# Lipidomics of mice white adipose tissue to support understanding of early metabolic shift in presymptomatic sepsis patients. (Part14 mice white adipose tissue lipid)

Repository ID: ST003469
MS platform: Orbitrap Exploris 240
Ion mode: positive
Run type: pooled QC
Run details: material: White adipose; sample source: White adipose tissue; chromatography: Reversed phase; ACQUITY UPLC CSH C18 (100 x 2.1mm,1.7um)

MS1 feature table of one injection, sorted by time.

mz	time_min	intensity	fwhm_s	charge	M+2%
869.190	4.07	9.1e5	3	1	38
711.201	4.07	8.7e5	4	1	44
528.462	4.07	8.3e5	3	1	-
878.210	4.07	6.5e5	5	-	-
709.148	4.08	7.5e6	5	1	44
725.120	4.08	3.1e6	5	1	49
505.387	4.08	1.7e6	4	1	-
579.105	4.08	9.7e5	4	1	28
221.190	4.08	7.7e5	4	-	-
459.383	4.09	6.5e5	5	1	-
538.181	4.10	7.1e6	5	1	32
598.148	4.10	3.6e6	3	-	-
429.088	4.10	1.8e6	8	1	-
211.206	4.10	1.3e6	5	-	-
518.457	4.10	1.1e6	5	1	-
447.099	4.10	8.8e5	5	1	27
504.441	4.11	3.7e6	3	1	-
656.226	4.11	3.3e6	18	1	-
600.147	4.11	1.4e6	9	-	-
880.262	4.11	1.2e6	3	1	68
255.195	4.12	4.1e6	4	1	-
532.473	4.12	3.5e6	5	1	10
476.410	4.12	1.8e6	5	-	-
664.286	4.12	1.8e6	4	1	45
908.293	4.12	1.4e6	6	1	63
577.127	4.13	5.2e6	3	1	30
237.185	4.13	3.4e6	5	1	-
481.365	4.13	1.4e6	5	1	-
702.149	4.13	6.6e5	4	-	-
685.186	4.14	7.2e6	4	1	55
758.275	4.14	5.5e6	5	-	-
707.169	4.14	4.9e6	4	1	37
723.143	4.14	4.5e6	4	1	46
489.055	4.14	4.1e6	4	1	37
745.263	4.14	3.5e6	5	1	-
716.228	4.14	1.9e6	4	-	-
637.185	4.14	1.5e6	3	1	-
684.202	4.14	1.2e6	5	-	-
419.316	4.14	1.0e6	16	-	-
651.147	4.14	8.6e5	3	-	-
